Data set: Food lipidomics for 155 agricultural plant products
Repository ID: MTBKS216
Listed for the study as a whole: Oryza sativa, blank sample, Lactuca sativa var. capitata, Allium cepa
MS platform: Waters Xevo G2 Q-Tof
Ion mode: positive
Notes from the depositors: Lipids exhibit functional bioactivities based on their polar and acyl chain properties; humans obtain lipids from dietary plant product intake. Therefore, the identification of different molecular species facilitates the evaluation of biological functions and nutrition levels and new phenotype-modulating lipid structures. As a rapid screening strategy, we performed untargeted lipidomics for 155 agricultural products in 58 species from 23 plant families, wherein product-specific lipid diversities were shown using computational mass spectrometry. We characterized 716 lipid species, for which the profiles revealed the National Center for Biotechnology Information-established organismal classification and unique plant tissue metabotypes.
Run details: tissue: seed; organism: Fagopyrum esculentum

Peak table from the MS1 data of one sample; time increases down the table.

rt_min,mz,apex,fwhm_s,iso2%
0.05,213.112,1.4e3,2,-
0.05,115.077,8.3e2,2,-
0.06,155.106,1.4e3,1,-
0.06,139.079,9.2e2,3,-
0.06,253.143,1.1e3,9,-
0.06,139.051,1.0e3,2,-
0.06,256.154,5.9e2,1,-
0.07,223.131,6.6e2,2,-
0.07,269.174,6.4e2,2,-
0.07,103.958,8.2e2,2,-
0.07,237.183,6.5e2,2,-
0.08,199.098,6.5e2,6,-
0.08,237.146,8.7e2,2,-
0.08,269.138,8.0e2,2,-
0.08,195.112,7.0e2,3,-
0.09,171.151,1.0e3,1,-
0.09,213.149,1.0e3,3,-
0.09,215.128,6.9e2,2,-
0.09,213.154,9.5e2,3,-
0.09,223.134,7.9e2,8,-
0.09,269.179,7.7e2,2,-
0.09,169.126,6.3e2,2,-
0.10,276.145,6.0e2,4,-
0.10,139.111,6.0e2,1,-
0.10,195.098,5.9e2,2,-
0.11,255.161,1.2e3,4,-
0.11,109.063,7.6e2,3,-
0.11,269.247,7.1e2,2,-
0.11,195.102,6.2e2,3,-
0.12,171.144,9.9e2,3,-
0.12,304.172,7.0e2,4,-
0.12,274.171,6.1e2,4,-
0.12,167.103,1.0e3,2,-
0.12,153.092,8.5e2,7,-
0.12,193.119,8.4e2,5,-
0.12,195.138,7.4e2,4,-
0.13,228.131,6.6e2,7,-
0.14,245.133,1.1e3,2,-
0.14,255.197,8.9e2,2,-
0.14,255.125,8.0e2,5,-
0.14,272.189,7.2e2,3,-
0.14,229.148,1.3e3,2,-
0.14,213.109,1.1e3,2,-
0.14,217.113,6.8e2,2,-
0.14,211.087,6.3e2,3,-
0.15,262.168,9.3e2,4,-
0.15,269.168,7.1e2,3,-
0.15,391.287,6.5e2,5,-
0.15,267.161,7.7e2,3,-
0.16,229.142,1.4e3,5,-
0.16,213.188,8.7e2,2,-
0.16,167.113,7.2e2,3,-
0.16,197.115,6.5e2,3,-
0.16,288.183,1.4e3,2,-
0.16,241.144,8.4e2,4,-
0.16,127.076,8.0e2,17,-
0.17,195.133,8.8e2,3,-
0.17,181.087,6.6e2,3,-
0.17,243.124,9.3e2,15,-
0.17,269.176,8.7e2,3,-
0.17,237.149,8.6e2,2,-
0.17,239.200,8.1e2,3,-
0.17,251.130,7.8e2,3,-
0.17,253.182,5.9e2,3,-
0.17,188.958,1.4e3,12,-
0.17,137.097,1.0e3,3,-
0.17,263.166,6.3e2,2,-
0.18,185.117,1.2e3,6,-
0.18,262.164,8.4e2,4,-
0.18,129.102,8.3e2,3,-
0.18,103.955,6.5e2,3,-
0.18,199.105,5.9e2,1,-
0.18,170.089,5.8e2,2,-
0.19,272.149,8.3e2,2,-
0.19,318.192,7.5e2,3,-
0.19,187.101,6.8e2,3,-
0.19,300.186,6.7e2,2,-
0.19,244.157,1.0e3,6,-
0.19,288.179,9.9e2,6,-
0.20,225.109,7.9e2,2,-
0.20,139.051,9.6e2,8,-
0.20,391.282,8.2e2,11,-
0.20,271.152,7.3e2,3,-
0.20,279.154,1.6e3,2,-
0.20,301.178,7.7e2,1,-
0.20,239.133,6.3e2,2,-
0.20,253.186,5.9e2,1,-
0.21,229.146,1.3e3,3,-
0.21,246.169,1.1e3,10,-
0.21,111.084,7.8e2,2,-
0.21,205.088,1.2e3,9,-
0.21,185.120,8.8e2,2,-
0.22,274.164,7.0e2,6,-
0.22,241.137,1.1e3,5,-
0.22,237.185,6.1e2,1,-
0.23,225.193,9.0e2,7,-
0.23,293.171,6.7e2,5,-
0.23,205.069,1.7e3,4,-
0.23,148.099,1.4e3,6,-
0.23,253.142,1.2e3,10,-
0.23,165.091,8.1e2,9,-
0.23,227.201,7.9e2,12,-
0.25,269.138,1.8e3,4,-
0.25,251.128,1.7e3,7,-
0.25,249.111,1.6e3,6,-
0.25,255.159,1.5e3,9,-
0.25,388.257,1.5e3,6,-
0.25,563.154,1.5e3,7,-
0.25,134.118,1.4e3,7,-
0.25,260.155,1.4e3,8,-
0.25,223.098,1.3e3,7,-
0.25,239.155,1.2e3,6,-
0.25,309.135,1.2e3,7,-
0.25,311.147,1.2e3,3,-
0.25,759.196,1.1e3,7,-
0.25,265.109,1.1e3,5,-
0.25,295.155,1.1e3,7,-
0.25,269.179,9.8e2,9,-
0.25,255.124,8.8e2,6,-
0.25,311.181,7.2e2,6,-
0.25,432.284,7.0e2,4,-
0.25,279.122,6.9e2,7,-
0.25,109.103,6.8e2,5,-
0.25,167.070,6.0e2,7,-
0.28,213.151,1.6e3,9,-
0.28,211.097,1.4e3,9,-
0.28,333.168,1.3e3,7,-
0.28,215.128,1.3e3,12,-
0.28,185.118,1.3e3,15,-
0.28,269.247,9.8e2,7,-
0.28,285.126,7.6e2,8,-
0.28,195.101,6.7e2,9,-
0.28,198.097,6.4e2,7,-
0.28,283.153,6.4e2,10,-
0.28,300.202,6.0e2,5,-
0.30,135.102,1.6e3,7,-
0.30,141.093,1.6e3,6,-
0.30,291.094,1.4e3,7,-
0.30,117.092,1.1e3,6,-
0.30,611.164,1.0e3,9,-
0.30,215.130,1.0e3,7,-
0.30,114.094,6.9e2,7,-
0.30,291.081,5.9e2,7,-
0.32,253.116,1.7e3,5,-
0.32,472.130,1.2e3,6,-
0.32,184.105,1.2e3,3,-
0.32,165.094,1.0e3,9,-
0.32,119.090,9.4e2,13,-
0.32,228.195,8.8e2,8,-
0.32,199.097,8.2e2,10,-
0.32,121.103,6.5e2,9,-
0.32,487.177,6.1e2,4,-
0.33,197.119,1.9e3,10,-
0.33,213.114,1.4e3,13,-
0.33,270.121,8.7e2,7,-
0.33,237.153,6.5e2,8,-
0.33,207.100,6.0e2,8,-
0.34,267.156,1.1e3,13,-
0.34,171.105,1.1e3,5,-
0.34,153.092,1.0e3,5,-
0.34,225.149,7.9e2,10,-
0.34,265.206,6.7e2,3,-
0.35,157.086,1.3e3,9,-
0.35,185.084,8.9e2,11,-
0.35,107.071,8.7e2,9,-
0.35,227.167,7.2e2,2,-
0.35,191.073,5.9e2,4,-
0.35,195.107,1.1e3,3,-
0.35,262.166,9.4e2,2,-
0.35,230.178,7.4e2,4,-
0.35,139.111,7.2e2,7,-
0.35,265.147,6.4e2,4,-
0.35,193.122,6.1e2,10,-
0.35,256.161,6.0e2,10,-
0.36,213.110,1.6e3,3,-
0.36,179.109,1.1e3,11,-
0.36,204.132,6.8e2,3,-
0.36,182.188,6.3e2,3,-
0.36,115.083,6.2e2,5,-
0.37,313.238,1.1e3,2,-
0.37,137.099,7.6e2,3,-
0.37,227.163,6.9e2,3,-
0.37,187.125,6.8e2,3,-
0.37,245.136,6.7e2,5,-
0.37,274.205,6.0e2,3,-
0.37,212.171,5.9e2,7,-
0.37,167.107,1.7e3,11,-
0.37,187.098,8.9e2,5,-
0.38,269.134,1.1e3,2,-
0.38,267.161,8.8e2,3,-
0.38,255.124,8.2e2,4,-
0.38,223.132,7.4e2,7,-
0.38,251.183,1.1e3,5,-
0.38,269.248,1.1e3,2,-
0.38,183.138,6.8e2,10,-
0.38,235.172,6.3e2,2,-
0.39,155.108,1.6e3,22,-
0.39,260.152,1.3e3,7,-
0.39,129.102,1.2e3,1,-
0.39,214.180,1.0e3,7,-
